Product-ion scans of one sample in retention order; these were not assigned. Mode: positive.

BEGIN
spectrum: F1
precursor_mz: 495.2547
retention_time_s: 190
No.;m/z;INTENSITY [%]
1;203.100;100
2;235.118;56
3;155.080;53
4;173.127;42
5;212.141;42
6;110.069;37
7;129.102;29
8;156.084;23
9;223.156;21
10;206.127;19
END

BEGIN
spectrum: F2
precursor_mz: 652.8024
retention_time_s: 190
No.;m/z;INTENSITY [%]
1;129.101;100
2;213.089;41
3;147.112;29
4;226.116;28
5;652.797;23
6;258.144;22
7;209.087;20
8;244.129;19
9;240.132;15
10;130.102;14
END

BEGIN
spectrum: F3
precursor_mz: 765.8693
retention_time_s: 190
No.;m/z;INTENSITY [%]
1;337.197;100
2;110.071;92
3;765.874;89
4;175.118;56
5;365.189;53
6;488.279;46
7;181.106;43
8;436.230;38
9;677.962;34
10;209.100;31
END

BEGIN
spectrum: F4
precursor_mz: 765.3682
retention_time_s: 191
No.;m/z;INTENSITY [%]
1;337.198;100
2;765.368;89
3;110.069;64
4;651.801;57
5;238.126;56
6;181.108;54
7;436.223;48
8;209.103;36
9;266.124;35
10;175.115;33
END

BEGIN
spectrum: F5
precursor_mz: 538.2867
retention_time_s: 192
No.;m/z;INTENSITY [%]
1;173.127;100
2;110.070;34
3;198.087;29
4;209.100;26
5;235.107;23
6;201.124;22
7;120.079;20
8;136.071;18
9;129.101;17
10;236.114;14
END

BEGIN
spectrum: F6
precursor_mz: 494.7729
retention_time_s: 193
No.;m/z;INTENSITY [%]
1;173.127;100
2;120.082;44
3;203.103;31
4;136.075;30
5;485.286;27
6;129.103;23
7;110.071;22
8;235.116;21
9;201.123;21
10;240.131;20
END

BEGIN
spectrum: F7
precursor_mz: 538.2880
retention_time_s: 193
No.;m/z;INTENSITY [%]
1;173.128;100
2;169.095;30
3;226.118;30
4;201.120;27
5;131.078;27
6;251.128;22
7;169.059;20
8;176.088;19
9;129.100;19
10;296.119;19
END

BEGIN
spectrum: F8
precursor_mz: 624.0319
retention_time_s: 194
No.;m/z;INTENSITY [%]
1;622.029;100
2;540.005;11
3;477.988;5
4;558.015;3
5;393.969;3
6;475.992;3
7;455.986;3
8;413.975;2
9;624.031;2
10;415.972;2
END

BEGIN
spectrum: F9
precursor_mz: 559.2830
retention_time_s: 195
No.;m/z;INTENSITY [%]
1;203.101;100
2;110.071;52
3;472.232;39
4;266.111;35
5;129.102;32
6;120.078;31
7;283.140;27
8;204.110;25
9;185.091;23
10;183.145;22
END

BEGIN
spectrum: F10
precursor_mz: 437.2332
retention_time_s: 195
No.;m/z;INTENSITY [%]
1;437.233;100
2;129.100;19
3;387.188;11
4;244.164;11
5;110.072;9
6;157.096;9
7;136.060;8
8;209.101;6
9;324.128;6
10;187.106;6
END

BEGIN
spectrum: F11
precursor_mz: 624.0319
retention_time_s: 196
No.;m/z;INTENSITY [%]
1;622.029;100
2;540.005;11
3;477.988;5
4;558.014;4
5;475.992;3
6;393.969;2
7;331.953;2
8;455.987;2
9;624.031;2
10;415.970;2
END

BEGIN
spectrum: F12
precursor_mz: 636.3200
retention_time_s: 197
No.;m/z;INTENSITY [%]
1;203.101;100
2;155.079;27
3;502.274;22
4;127.087;16
5;283.137;15
6;110.071;15
7;348.209;14
8;389.186;13
9;185.092;13
10;601.352;13
END

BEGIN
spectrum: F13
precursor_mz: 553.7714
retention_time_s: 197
No.;m/z;INTENSITY [%]
1;129.102;100
2;114.056;34
3;227.062;32
4;230.149;30
5;201.124;28
6;102.053;28
7;187.107;24
8;261.089;24
9;240.166;24
10;497.255;24
END

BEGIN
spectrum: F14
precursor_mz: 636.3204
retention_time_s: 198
No.;m/z;INTENSITY [%]
1;203.101;100
2;155.081;29
3;110.070;18
4;235.117;16
5;226.120;15
6;127.086;12
7;265.128;11
8;185.093;11
9;213.086;11
10;318.128;10
END

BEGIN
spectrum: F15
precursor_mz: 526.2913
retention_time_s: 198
No.;m/z;INTENSITY [%]
1;244.164;100
2;129.103;81
3;173.127;54
4;193.096;42
5;157.061;35
6;136.078;33
7;147.111;29
8;197.164;29
9;226.151;28
10;278.112;28
END

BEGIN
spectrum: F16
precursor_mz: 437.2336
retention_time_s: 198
No.;m/z;INTENSITY [%]
1;437.235;100
2;110.070;49
3;129.102;46
4;120.078;19
5;226.118;16
6;272.090;11
7;214.093;11
8;159.090;11
9;395.203;10
10;350.221;10
END

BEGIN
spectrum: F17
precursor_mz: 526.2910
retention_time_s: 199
No.;m/z;INTENSITY [%]
1;244.164;100
2;129.102;62
3;217.080;33
4;290.097;32
5;272.087;29
6;147.113;29
7;189.087;22
8;197.164;21
9;130.085;20
10;245.170;18
END

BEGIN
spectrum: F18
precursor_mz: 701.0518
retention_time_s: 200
No.;m/z;INTENSITY [%]
1;244.166;100
2;129.101;36
3;147.110;26
4;197.163;23
5;226.152;21
6;357.246;21
7;290.097;21
8;110.073;21
9;571.852;19
10;465.260;18
END

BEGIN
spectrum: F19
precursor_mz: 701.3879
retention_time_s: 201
No.;m/z;INTENSITY [%]
1;244.164;100
2;129.100;60
3;226.152;33
4;147.112;30
5;197.164;29
6;245.169;24
7;507.811;18
8;217.081;17
9;687.333;15
10;507.310;15
END

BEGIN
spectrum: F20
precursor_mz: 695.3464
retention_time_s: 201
No.;m/z;INTENSITY [%]
1;129.102;100
2;199.180;62
3;110.070;32
4;368.120;28
5;628.256;27
6;508.264;25
7;201.124;25
8;173.127;22
9;456.317;20
10;200.181;19
END

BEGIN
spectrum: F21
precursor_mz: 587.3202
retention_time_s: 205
No.;m/z;INTENSITY [%]
1;307.002;100
2;185.164;41
3;129.102;22
4;244.161;16
5;506.171;14
6;290.099;13
7;213.155;13
8;558.013;12
9;171.075;12
10;110.072;12
END

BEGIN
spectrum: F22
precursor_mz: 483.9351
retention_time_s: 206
No.;m/z;INTENSITY [%]
1;156.075;100
2;171.148;85
3;110.071;78
4;129.101;55
5;481.257;54
6;186.088;48
7;266.160;48
8;199.142;47
9;228.133;45
10;209.102;33
END

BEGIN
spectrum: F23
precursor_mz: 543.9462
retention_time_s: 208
No.;m/z;INTENSITY [%]
1;226.155;100
2;213.085;80
3;284.122;52
4;201.120;35
5;129.102;28
6;286.135;25
7;383.186;25
8;183.146;23
9;471.329;22
10;226.114;22
END

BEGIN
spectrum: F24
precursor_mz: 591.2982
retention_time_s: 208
No.;m/z;INTENSITY [%]
1;307.001;100
2;308.999;32
3;207.109;11
4;308.004;9
5;161.091;7
6;532.281;7
7;156.012;6
8;171.076;6
9;129.102;5
10;115.087;5
END

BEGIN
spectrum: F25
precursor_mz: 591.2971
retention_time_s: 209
No.;m/z;INTENSITY [%]
1;307.001;100
2;308.998;28
3;308.002;15
4;120.080;10
5;175.116;7
6;240.095;7
7;171.076;6
8;532.280;6
9;207.108;6
10;161.093;6
END

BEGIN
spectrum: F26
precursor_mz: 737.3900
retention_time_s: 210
No.;m/z;INTENSITY [%]
1;244.164;100
2;129.101;80
3;414.232;48
4;737.388;46
5;301.149;32
6;357.247;22
7;513.300;20
8;396.221;19
9;506.170;17
10;186.124;16
END

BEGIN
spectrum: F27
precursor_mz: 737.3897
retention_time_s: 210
No.;m/z;INTENSITY [%]
1;244.164;100
2;129.102;48
3;414.234;47
4;513.299;24
5;737.392;23
6;283.140;23
7;301.149;22
8;396.221;21
9;245.168;18
10;147.112;17
END

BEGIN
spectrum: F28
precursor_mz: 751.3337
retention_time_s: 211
No.;m/z;INTENSITY [%]
1;187.143;100
2;215.136;19
3;129.101;19
4;244.164;18
5;301.184;18
6;110.070;13
7;188.145;13
8;448.252;11
9;167.091;10
10;216.140;9
END

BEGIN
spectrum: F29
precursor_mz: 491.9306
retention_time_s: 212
No.;m/z;INTENSITY [%]
1;244.165;100
2;129.101;63
3;147.112;33
4;414.233;25
5;290.096;24
6;283.138;24
7;272.083;21
8;370.170;20
9;301.149;17
10;245.168;17
END

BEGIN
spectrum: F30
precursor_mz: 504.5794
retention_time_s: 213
No.;m/z;INTENSITY [%]
1;129.101;100
2;187.144;66
3;110.070;61
4;217.083;59
5;147.111;58
6;245.075;51
7;120.081;49
8;114.054;46
9;136.075;45
10;171.076;38
END

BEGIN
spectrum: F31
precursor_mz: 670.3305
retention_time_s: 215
No.;m/z;INTENSITY [%]
1;159.075;100
2;532.281;67
3;622.028;64
4;261.126;55
5;380.158;47
6;120.078;45
7;329.143;44
8;155.081;40
9;224.099;40
10;187.105;39
END

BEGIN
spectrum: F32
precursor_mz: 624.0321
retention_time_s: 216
No.;m/z;INTENSITY [%]
1;622.029;100
2;540.005;11
3;477.987;4
4;129.102;4
5;558.015;4
6;393.969;3
7;475.992;3
8;455.985;2
9;624.031;2
10;415.971;2
END

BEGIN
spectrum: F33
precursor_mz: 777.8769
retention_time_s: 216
No.;m/z;INTENSITY [%]
1;759.411;100
2;458.187;89
3;532.282;84
4;171.072;83
5;329.148;76
6;175.117;75
7;129.102;67
8;777.877;53
9;768.872;52
10;216.099;52
END

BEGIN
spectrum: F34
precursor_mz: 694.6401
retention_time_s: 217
No.;m/z;INTENSITY [%]
1;129.102;100
2;240.133;59
3;201.086;44
4;272.088;31
5;213.088;28
6;147.112;27
7;385.137;27
8;267.111;26
9;211.148;23
10;102.054;22
END

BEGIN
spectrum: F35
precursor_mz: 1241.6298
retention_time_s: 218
No.;m/z;INTENSITY [%]
1;129.102;100
2;1241.625;69
3;226.118;36
4;244.128;30
5;355.161;21
6;240.132;14
7;619.303;9
8;213.086;8
9;373.167;8
10;230.109;7
END

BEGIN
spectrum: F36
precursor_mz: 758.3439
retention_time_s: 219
No.;m/z;INTENSITY [%]
1;187.143;100
2;215.137;34
3;244.164;27
4;129.100;24
5;448.251;19
6;188.145;13
7;301.183;12
8;162.101;11
9;311.145;10
10;385.199;9
END

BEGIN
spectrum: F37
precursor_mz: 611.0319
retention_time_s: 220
No.;m/z;INTENSITY [%]
1;226.118;100
2;129.102;78
3;494.806;61
4;110.069;52
5;198.122;51
6;171.114;50
7;132.102;48
8;187.141;48
9;227.124;45
10;199.108;44
END

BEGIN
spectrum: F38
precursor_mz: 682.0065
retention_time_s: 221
No.;m/z;INTENSITY [%]
1;159.090;100
2;129.101;51
3;110.071;36
4;186.122;25
5;136.075;25
6;115.085;23
7;195.110;22
8;209.104;22
9;231.130;21
10;651.809;20
END

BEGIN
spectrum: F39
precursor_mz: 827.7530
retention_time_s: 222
No.;m/z;INTENSITY [%]
1;129.101;100
2;226.118;23
3;244.129;19
4;213.087;17
5;240.133;14
6;183.147;11
7;313.186;10
8;187.145;9
9;344.125;9
10;187.069;8
END

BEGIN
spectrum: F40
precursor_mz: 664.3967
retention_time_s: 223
No.;m/z;INTENSITY [%]
1;622.030;100
2;129.101;24
3;602.020;17
4;432.243;14
5;205.102;14
6;174.134;14
7;185.091;14
8;230.113;13
9;136.080;12
10;171.116;11
END

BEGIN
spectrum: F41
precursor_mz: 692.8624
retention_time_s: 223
No.;m/z;INTENSITY [%]
1;203.102;100
2;283.139;16
3;155.080;16
4;226.118;15
5;607.806;15
6;110.071;15
7;129.100;14
8;204.104;13
9;318.128;13
10;502.278;13
END

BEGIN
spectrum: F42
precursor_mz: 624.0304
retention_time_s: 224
No.;m/z;INTENSITY [%]
1;622.029;100
2;540.004;12
3;558.014;4
4;477.987;4
5;393.969;3
6;475.992;3
7;455.986;3
8;624.033;2
9;331.953;2
10;413.974;2
END

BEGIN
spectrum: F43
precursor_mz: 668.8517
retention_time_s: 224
No.;m/z;INTENSITY [%]
1;622.027;100
2;205.098;46
3;157.096;28
4;233.094;25
5;189.084;15
6;101.070;15
7;129.102;14
8;143.117;14
9;540.004;12
10;175.118;11
END

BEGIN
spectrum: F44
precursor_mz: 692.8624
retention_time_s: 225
No.;m/z;INTENSITY [%]
1;203.101;100
2;226.118;18
3;155.080;12
4;283.141;11
5;127.086;11
6;204.105;10
7;318.129;9
8;115.085;7
9;285.189;7
10;185.091;7
END

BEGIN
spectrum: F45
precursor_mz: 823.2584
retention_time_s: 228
No.;m/z;INTENSITY [%]
1;129.102;100
2;226.118;28
3;244.128;22
4;213.086;17
5;530.192;12
6;757.314;10
7;199.105;10
8;231.096;9
9;569.252;9
10;187.071;8
END

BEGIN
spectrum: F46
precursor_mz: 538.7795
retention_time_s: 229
No.;m/z;INTENSITY [%]
1;129.101;100
2;226.116;27
3;201.088;21
4;213.085;20
5;120.078;19
6;244.129;18
7;130.083;17
8;199.108;16
9;169.096;14
10;270.122;14
END

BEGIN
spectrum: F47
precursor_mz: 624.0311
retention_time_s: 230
No.;m/z;INTENSITY [%]
1;622.029;100
2;540.005;12
3;477.987;5
4;558.014;3
5;393.969;3
6;475.992;3
7;455.986;2
8;624.032;2
9;413.977;2
10;541.005;2
END

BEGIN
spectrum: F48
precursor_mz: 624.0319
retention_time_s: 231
No.;m/z;INTENSITY [%]
1;622.029;100
2;540.005;11
3;477.988;4
4;558.016;4
5;475.992;3
6;393.970;3
7;624.030;2
8;455.986;2
9;415.970;2
10;541.007;2
END

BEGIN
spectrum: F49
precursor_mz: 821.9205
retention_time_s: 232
No.;m/z;INTENSITY [%]
1;129.102;100
2;244.127;54
3;226.116;51
4;213.084;48
5;147.076;46
6;569.251;38
7;219.077;36
8;530.186;35
9;199.110;30
10;115.086;28
END

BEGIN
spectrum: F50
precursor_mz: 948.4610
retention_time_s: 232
No.;m/z;INTENSITY [%]
1;316.111;100
2;245.077;63
3;387.150;52
4;288.118;32
5;301.151;24
6;169.096;23
7;199.102;21
8;317.115;20
9;173.126;19
10;327.163;19
END

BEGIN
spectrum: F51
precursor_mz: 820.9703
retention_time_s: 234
No.;m/z;INTENSITY [%]
1;129.102;100
2;226.119;91
3;820.979;70
4;707.389;54
5;706.891;53
6;198.125;47
7;241.080;38
8;240.132;37
9;200.139;37
10;185.128;36
END

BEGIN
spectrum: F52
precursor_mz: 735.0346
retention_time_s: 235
No.;m/z;INTENSITY [%]
1;447.230;100
2;578.266;88
3;706.326;82
4;129.101;59
5;334.134;52
6;203.066;50
7;558.256;49
8;445.166;46
9;299.169;44
10;186.123;41
END

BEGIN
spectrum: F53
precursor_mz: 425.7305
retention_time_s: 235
No.;m/z;INTENSITY [%]
1;120.081;100
2;155.080;48
3;129.102;34
4;175.118;30
5;127.086;25
6;305.159;22
7;191.115;21
8;158.089;20
9;181.133;20
10;201.120;18
END

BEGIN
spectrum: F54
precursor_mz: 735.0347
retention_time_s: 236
No.;m/z;INTENSITY [%]
1;447.230;100
2;129.100;64
3;175.070;62
4;243.107;60
5;578.270;60
6;203.062;55
7;317.107;45
8;445.171;41
9;242.149;41
10;334.133;37
END

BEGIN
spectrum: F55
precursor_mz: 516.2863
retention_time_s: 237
No.;m/z;INTENSITY [%]
1;129.100;100
2;157.097;59
3;183.150;49
4;211.139;41
5;186.122;37
6;159.095;34
7;183.111;28
8;233.159;28
9;258.145;27
10;185.091;27
END

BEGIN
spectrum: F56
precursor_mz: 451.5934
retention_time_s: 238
No.;m/z;INTENSITY [%]
1;120.080;100
2;169.095;24
3;129.101;22
4;265.116;22
5;181.059;20
6;275.151;20
7;226.083;19
8;147.111;19
9;158.089;18
10;110.068;18
END

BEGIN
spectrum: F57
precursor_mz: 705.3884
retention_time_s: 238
No.;m/z;INTENSITY [%]
1;129.101;100
2;213.085;45
3;159.075;40
4;231.118;38
5;212.101;38
6;258.117;37
7;530.193;32
8;203.118;30
9;472.223;30
10;533.787;30
END

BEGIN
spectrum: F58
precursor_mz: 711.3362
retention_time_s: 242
No.;m/z;INTENSITY [%]
1;129.101;100
2;244.129;28
3;102.057;28
4;120.078;27
5;130.105;26
6;201.090;23
7;226.121;22
8;240.133;22
9;355.161;22
10;373.177;20
END

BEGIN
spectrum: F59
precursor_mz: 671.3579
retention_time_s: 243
No.;m/z;INTENSITY [%]
1;457.274;100
2;204.133;94
3;516.257;86
4;169.133;75
5;587.297;65
6;657.386;58
7;427.259;41
8;197.127;33
9;400.251;33
10;458.275;32
END

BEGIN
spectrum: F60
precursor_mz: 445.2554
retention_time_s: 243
No.;m/z;INTENSITY [%]
1;143.080;100
2;226.153;67
3;213.087;63
4;129.102;50
5;187.107;47
6;110.070;46
7;427.178;38
8;191.084;37
9;127.086;34
10;155.082;33
END

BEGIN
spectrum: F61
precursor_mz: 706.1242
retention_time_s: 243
No.;m/z;INTENSITY [%]
1;129.103;100
2;249.159;58
3;110.069;52
4;155.080;39
5;226.116;34
6;195.115;31
7;669.862;31
8;102.052;30
9;499.774;29
10;211.141;28
END

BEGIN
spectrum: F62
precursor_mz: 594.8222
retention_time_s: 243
No.;m/z;INTENSITY [%]
1;200.138;100
2;159.089;63
3;120.079;40
4;129.102;39
5;201.123;34
6;173.127;31
7;110.071;30
8;226.115;29
9;130.064;28
10;187.106;28
END

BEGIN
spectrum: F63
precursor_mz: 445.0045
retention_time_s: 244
No.;m/z;INTENSITY [%]
1;213.085;100
2;143.080;95
3;129.101;65
4;110.070;60
5;127.085;46
6;201.122;38
7;191.083;37
8;130.085;32
9;226.152;32
10;223.156;32
END

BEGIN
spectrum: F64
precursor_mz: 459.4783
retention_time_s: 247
No.;m/z;INTENSITY [%]
1;110.071;100
2;136.075;79
3;120.080;57
4;237.122;47
5;235.117;39
6;166.061;21
7;130.085;17
8;257.139;17
9;192.100;16
10;207.122;15
END

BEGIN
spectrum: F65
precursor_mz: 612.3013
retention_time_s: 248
No.;m/z;INTENSITY [%]
1;237.122;100
2;110.070;36
3;235.117;33
4;265.117;28
5;136.075;21
6;238.126;20
7;120.080;18
8;207.123;15
9;192.100;12
10;147.110;11
END

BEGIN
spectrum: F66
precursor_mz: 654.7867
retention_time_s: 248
No.;m/z;INTENSITY [%]
1;129.102;100
2;110.072;38
3;341.143;37
4;223.020;32
5;283.141;31
6;263.134;28
7;416.208;26
8;201.120;25
9;159.076;25
10;102.058;24
END

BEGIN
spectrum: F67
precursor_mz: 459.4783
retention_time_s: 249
No.;m/z;INTENSITY [%]
1;110.071;100
2;136.075;84
3;120.081;54
4;235.118;42
5;237.123;39
6;166.060;29
7;207.123;22
8;257.139;16
9;129.101;14
10;192.101;14
END

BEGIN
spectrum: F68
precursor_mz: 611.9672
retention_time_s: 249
No.;m/z;INTENSITY [%]
1;237.122;100
2;110.071;36
3;136.073;29
4;166.061;23
5;235.117;23
6;120.080;20
7;265.116;17
8;238.124;16
9;207.122;14
10;130.085;13
END

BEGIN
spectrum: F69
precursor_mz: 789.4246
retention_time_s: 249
No.;m/z;INTENSITY [%]
1;789.427;100
2;175.117;11
3;786.379;9
4;455.224;9
5;130.103;9
6;129.100;9
7;287.144;9
8;173.056;8
9;215.138;8
10;235.112;8
END

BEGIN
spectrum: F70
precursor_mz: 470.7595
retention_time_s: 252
No.;m/z;INTENSITY [%]
1;120.080;100
2;129.100;29
3;233.163;18
4;171.111;18
5;248.160;17
6;181.095;17
7;446.263;17
8;207.114;16
9;447.257;15
10;147.113;12
END

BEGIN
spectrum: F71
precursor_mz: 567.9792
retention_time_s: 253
No.;m/z;INTENSITY [%]
1;129.101;100
2;226.155;82
3;136.075;69
4;201.119;63
5;189.087;59
6;471.331;58
7;217.083;47
8;143.080;44
9;191.083;43
10;254.159;32
END

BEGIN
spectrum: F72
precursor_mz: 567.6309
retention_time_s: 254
No.;m/z;INTENSITY [%]
1;217.075;100
2;129.098;99
3;226.147;94
4;191.079;73
5;201.116;46
6;104.051;44
7;219.073;43
8;472.315;38
9;136.072;38
10;246.177;36
END

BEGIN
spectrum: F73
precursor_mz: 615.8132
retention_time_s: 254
No.;m/z;INTENSITY [%]
1;129.097;100
2;201.117;55
3;169.094;33
4;197.122;29
5;326.145;29
6;173.087;29
7;127.081;29
8;474.208;28
9;213.084;27
10;104.049;27
END

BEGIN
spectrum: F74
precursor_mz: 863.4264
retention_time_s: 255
No.;m/z;INTENSITY [%]
1;201.118;100
2;173.123;88
3;373.198;43
4;272.154;40
5;453.231;32
6;325.180;30
7;243.102;25
8;173.086;23
9;183.144;22
10;374.202;18
END

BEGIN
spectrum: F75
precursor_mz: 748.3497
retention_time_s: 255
No.;m/z;INTENSITY [%]
1;203.094;100
2;318.116;15
3;564.252;14
4;172.100;14
5;283.128;13
6;226.110;12
7;507.234;12
8;396.206;11
9;204.098;11
10;155.075;10
END

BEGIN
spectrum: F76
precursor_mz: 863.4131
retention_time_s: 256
No.;m/z;INTENSITY [%]
1;173.121;100
2;201.115;83
3;183.141;39
4;272.148;36
5;325.174;21
6;211.136;19
7;243.097;19
8;373.191;18
9;276.109;16
10;173.085;16
END

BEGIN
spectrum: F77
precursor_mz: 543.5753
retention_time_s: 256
No.;m/z;INTENSITY [%]
1;156.069;100
2;284.127;97
3;215.129;92
4;256.131;80
5;110.067;55
6;102.050;50
7;129.059;43
8;159.085;42
9;197.119;37
10;293.122;37
END

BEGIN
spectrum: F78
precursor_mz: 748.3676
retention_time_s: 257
No.;m/z;INTENSITY [%]
1;203.099;100
2;396.215;15
3;226.114;14
4;283.135;14
5;318.123;12
6;564.265;12
7;172.105;11
8;155.079;11
9;185.087;8
10;204.101;7
END

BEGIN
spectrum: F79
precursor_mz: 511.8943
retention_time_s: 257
No.;m/z;INTENSITY [%]
1;453.192;100
2;463.253;87
3;155.078;81
4;110.069;80
5;509.730;80
6;203.096;79
7;225.117;69
8;185.088;63
9;127.084;59
10;235.114;58
END

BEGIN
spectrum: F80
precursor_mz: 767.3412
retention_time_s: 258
No.;m/z;INTENSITY [%]
1;630.303;100
2;666.792;96
3;767.338;88
4;666.296;83
5;120.076;64
6;630.810;51
7;667.295;47
8;201.119;43
9;594.784;41
10;225.090;34
END

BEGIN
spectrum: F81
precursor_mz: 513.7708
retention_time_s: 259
No.;m/z;INTENSITY [%]
1;155.081;100
2;110.072;70
3;129.103;52
4;366.213;51
5;463.262;36
6;197.130;34
7;269.160;34
8;127.086;33
9;224.141;33
10;226.118;33
END

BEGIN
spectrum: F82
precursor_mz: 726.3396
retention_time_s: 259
No.;m/z;INTENSITY [%]
1;129.102;100
2;228.135;44
3;240.133;37
4;200.140;36
5;547.612;29
6;155.119;29
7;211.146;29
8;213.087;29
9;198.122;28
10;287.141;28
END

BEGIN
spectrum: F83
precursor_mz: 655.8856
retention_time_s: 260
No.;m/z;INTENSITY [%]
1;312.154;100
2;294.144;78
3;383.191;66
4;129.101;40
5;262.139;34
6;655.885;32
7;171.112;29
8;284.163;25
9;242.186;23
10;432.242;23
END

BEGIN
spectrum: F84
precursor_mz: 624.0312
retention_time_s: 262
No.;m/z;INTENSITY [%]
1;622.029;100
2;540.005;10
3;477.988;4
4;558.014;4
5;475.993;3
6;455.986;3
7;393.969;2
8;624.031;2
9;331.951;2
10;413.976;2
END

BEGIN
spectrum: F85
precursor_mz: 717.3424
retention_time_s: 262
No.;m/z;INTENSITY [%]
1;177.101;100
2;120.080;75
3;372.150;58
4;205.098;56
5;129.102;48
6;262.117;47
7;110.070;47
8;226.119;26
9;316.133;25
10;354.137;24
END

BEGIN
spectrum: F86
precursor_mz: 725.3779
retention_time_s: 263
No.;m/z;INTENSITY [%]
1;129.101;100
2;200.138;32
3;211.143;28
4;195.116;27
5;126.055;25
6;183.115;25
7;143.078;25
8;215.139;24
9;143.117;24
10;120.077;23
END

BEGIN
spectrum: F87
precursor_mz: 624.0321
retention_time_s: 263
No.;m/z;INTENSITY [%]
1;622.029;100
2;540.005;12
3;477.987;6
4;558.015;4
5;393.969;4
6;475.992;4
7;455.986;3
8;624.031;2
9;541.008;2
10;413.975;2
END

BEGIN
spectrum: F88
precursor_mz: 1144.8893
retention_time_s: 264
No.;m/z;INTENSITY [%]
1;459.206;100
2;330.164;94
3;453.196;81
4;217.081;62
5;227.100;46
6;460.218;42
7;636.341;35
8;1144.899;34
9;636.845;30
10;243.133;29
END

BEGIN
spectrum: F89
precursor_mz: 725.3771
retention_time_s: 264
No.;m/z;INTENSITY [%]
1;129.102;100
2;175.124;51
3;211.141;47
4;579.301;31
5;120.083;30
6;200.139;29
7;427.202;28
8;140.090;28
9;325.189;26
10;228.137;25
END

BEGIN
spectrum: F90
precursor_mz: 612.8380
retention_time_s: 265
No.;m/z;INTENSITY [%]
1;120.079;100
2;165.101;79
3;259.108;49
4;276.132;46
5;129.100;27
6;239.150;26
7;538.297;25
8;390.174;21
9;214.084;20
10;110.071;20
END

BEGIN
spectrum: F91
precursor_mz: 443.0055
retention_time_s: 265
No.;m/z;INTENSITY [%]
1;201.122;100
2;129.102;70
3;213.086;56
4;143.082;32
5;229.117;27
6;185.089;26
7;226.154;24
8;183.111;22
9;411.269;18
10;147.110;18
END

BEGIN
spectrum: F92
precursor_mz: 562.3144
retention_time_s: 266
No.;m/z;INTENSITY [%]
1;120.078;100
2;165.100;47
3;110.069;30
4;129.102;25
5;550.328;25
6;121.084;23
7;141.067;23
8;141.102;23
9;158.088;22
10;182.084;21
END

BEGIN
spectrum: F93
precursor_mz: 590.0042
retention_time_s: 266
No.;m/z;INTENSITY [%]
1;213.086;100
2;129.101;98
3;201.122;69
4;185.091;64
5;229.118;35
6;186.122;29
7;528.347;27
8;343.154;25
9;246.180;25
10;226.154;25
END

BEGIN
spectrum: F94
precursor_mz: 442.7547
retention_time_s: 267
No.;m/z;INTENSITY [%]
1;201.121;100
2;213.086;73
3;143.081;59
4;129.103;53
5;155.082;25
6;185.091;22
7;226.155;20
8;283.177;20
9;229.119;19
10;382.246;18
END

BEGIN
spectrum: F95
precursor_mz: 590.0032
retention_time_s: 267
No.;m/z;INTENSITY [%]
1;129.100;100
2;201.124;65
3;213.086;52
4;187.110;50
5;173.125;45
6;155.080;41
7;326.163;36
8;136.075;35
9;226.156;33
10;185.091;33
END

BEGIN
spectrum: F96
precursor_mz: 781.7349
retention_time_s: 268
No.;m/z;INTENSITY [%]
1;214.117;100
2;498.264;85
3;285.155;84
4;356.191;82
5;218.113;80
6;427.226;80
7;311.165;73
8;147.076;71
9;129.102;60
10;453.246;60
END

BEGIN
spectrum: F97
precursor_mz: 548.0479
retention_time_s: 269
No.;m/z;INTENSITY [%]
1;110.071;100
2;120.081;59
3;129.102;51
4;183.112;37
5;276.169;35
6;173.127;35
7;217.084;33
8;280.138;33
9;256.138;32
10;122.069;31
END

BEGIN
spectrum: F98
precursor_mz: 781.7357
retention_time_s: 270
No.;m/z;INTENSITY [%]
1;129.101;100
2;427.225;92
3;284.136;58
4;147.076;49
5;605.281;49
6;356.190;44
7;218.110;44
8;226.118;43
9;311.167;43
10;256.130;43
END

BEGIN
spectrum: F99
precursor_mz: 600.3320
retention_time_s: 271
No.;m/z;INTENSITY [%]
1;129.102;100
2;183.147;65
3;120.080;56
4;110.071;44
5;171.111;41
6;147.113;27
7;251.150;27
8;226.156;26
9;201.121;25
10;143.117;24
END

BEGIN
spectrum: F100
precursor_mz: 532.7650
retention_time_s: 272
No.;m/z;INTENSITY [%]
1;110.071;100
2;156.076;76
3;284.137;76
4;125.071;55
5;159.090;54
6;256.144;51
7;499.259;45
8;240.097;44
9;369.149;39
10;386.176;35
END

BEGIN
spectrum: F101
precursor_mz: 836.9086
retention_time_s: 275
No.;m/z;INTENSITY [%]
1;216.097;100
2;344.153;43
3;156.077;37
4;110.070;29
5;105.065;21
6;284.125;21
7;213.084;21
8;240.096;20
9;181.059;19
10;129.101;18
END

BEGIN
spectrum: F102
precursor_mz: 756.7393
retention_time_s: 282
No.;m/z;INTENSITY [%]
1;129.101;100
2;169.097;79
3;240.134;64
4;383.191;61
5;102.056;53
6;579.807;52
7;227.140;52
8;143.081;50
9;212.104;48
10;141.102;47
END

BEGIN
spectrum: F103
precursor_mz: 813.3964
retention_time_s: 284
No.;m/z;INTENSITY [%]
1;216.097;100
2;344.154;45
3;213.086;40
4;605.277;26
5;284.130;26
6;156.076;24
7;256.143;21
8;181.061;20
9;105.066;19
10;327.129;17
END

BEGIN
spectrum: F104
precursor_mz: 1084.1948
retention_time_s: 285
No.;m/z;INTENSITY [%]
1;216.097;100
2;344.153;63
3;1084.193;30
4;101.072;25
5;233.124;24
6;627.279;20
7;548.253;19
8;605.277;19
9;256.145;17
10;327.131;16
END

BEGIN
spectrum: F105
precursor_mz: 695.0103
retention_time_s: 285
No.;m/z;INTENSITY [%]
1;120.082;100
2;129.101;83
3;215.104;52
4;110.071;50
5;235.103;45
6;173.090;43
7;143.081;41
8;185.092;38
9;104.051;37
10;177.098;37
END

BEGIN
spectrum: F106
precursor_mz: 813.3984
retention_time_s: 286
No.;m/z;INTENSITY [%]
1;216.097;100
2;344.155;42
3;213.086;35
4;605.277;31
5;156.076;28
6;284.130;24
7;105.065;17
8;110.071;16
9;256.142;15
10;181.060;14
END

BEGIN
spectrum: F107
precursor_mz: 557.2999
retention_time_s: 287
No.;m/z;INTENSITY [%]
1;120.080;100
2;185.164;41
3;171.112;34
4;110.072;34
5;213.159;27
6;260.088;25
7;129.102;22
8;480.216;15
9;191.117;15
10;200.137;15
END

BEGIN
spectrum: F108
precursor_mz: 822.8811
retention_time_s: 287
No.;m/z;INTENSITY [%]
1;216.097;100
2;344.156;53
3;110.071;47
4;156.076;37
5;284.130;32
6;199.071;30
7;181.058;28
8;130.063;27
9;233.125;27
10;213.084;27
END

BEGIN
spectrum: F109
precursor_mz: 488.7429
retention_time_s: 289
No.;m/z;INTENSITY [%]
1;201.123;100
2;156.077;50
3;110.072;35
4;178.096;35
5;159.091;34
6;229.115;33
7;243.131;29
8;358.160;27
9;202.121;27
10;136.079;21
END

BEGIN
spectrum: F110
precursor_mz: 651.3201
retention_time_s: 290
No.;m/z;INTENSITY [%]
1;201.123;100
2;129.102;73
3;229.120;51
4;213.087;49
5;110.071;48
6;104.051;42
7;156.077;38
8;173.094;34
9;173.127;33
10;227.105;31
END

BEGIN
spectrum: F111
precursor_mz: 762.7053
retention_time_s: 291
No.;m/z;INTENSITY [%]
1;120.080;100
2;129.101;58
3;226.153;49
4;213.086;41
5;267.147;36
6;136.075;36
7;284.122;28
8;104.053;27
9;187.071;23
10;383.184;23
END

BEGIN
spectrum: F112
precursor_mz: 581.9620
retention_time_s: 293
No.;m/z;INTENSITY [%]
1;110.069;100
2;243.133;94
3;256.145;63
4;156.076;59
5;284.136;58
6;215.139;49
7;129.102;47
8;183.155;38
9;272.172;37
10;159.089;37
END

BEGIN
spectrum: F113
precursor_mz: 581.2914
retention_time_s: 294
No.;m/z;INTENSITY [%]
1;243.133;100
2;215.137;94
3;256.142;90
4;159.091;69
5;284.137;64
6;110.070;49
7;156.075;45
8;125.070;37
9;102.053;34
10;275.124;32
END

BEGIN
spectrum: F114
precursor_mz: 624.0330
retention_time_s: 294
No.;m/z;INTENSITY [%]
1;622.029;100
2;540.004;11
3;477.988;5
4;558.014;3
5;393.968;3
6;475.991;3
7;455.985;2
8;331.953;2
9;624.032;2
10;415.969;2
END

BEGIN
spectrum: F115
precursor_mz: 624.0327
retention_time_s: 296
No.;m/z;INTENSITY [%]
1;622.029;100
2;540.004;11
3;477.988;5
4;558.014;4
5;475.992;3
6;393.970;3
7;624.032;3
8;455.986;2
9;413.975;2
10;415.971;2
END

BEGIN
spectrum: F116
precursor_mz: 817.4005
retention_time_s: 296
No.;m/z;INTENSITY [%]
1;216.098;100
2;284.130;46
3;213.089;42
4;129.101;36
5;181.058;33
6;344.157;30
7;110.070;27
8;101.069;24
9;183.147;23
10;209.088;21
END

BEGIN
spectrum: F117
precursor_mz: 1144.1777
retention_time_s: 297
No.;m/z;INTENSITY [%]
1;260.159;100
2;147.076;73
3;342.128;43
4;455.213;31
5;217.082;27
6;130.050;25
7;1051.476;23
8;556.235;22
9;261.161;20
10;1051.992;20
END

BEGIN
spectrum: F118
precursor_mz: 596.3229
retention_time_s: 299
No.;m/z;INTENSITY [%]
1;201.122;100
2;229.117;36
3;173.125;36
4;185.091;35
5;129.101;31
6;404.246;30
7;316.146;25
8;157.097;20
9;300.154;19
10;183.112;17
END

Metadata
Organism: Homo sapiens
Mass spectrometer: maXis
Study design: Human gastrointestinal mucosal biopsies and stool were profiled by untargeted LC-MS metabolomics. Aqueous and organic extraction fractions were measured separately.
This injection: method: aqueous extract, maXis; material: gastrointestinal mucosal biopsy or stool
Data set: Human dataset
Repository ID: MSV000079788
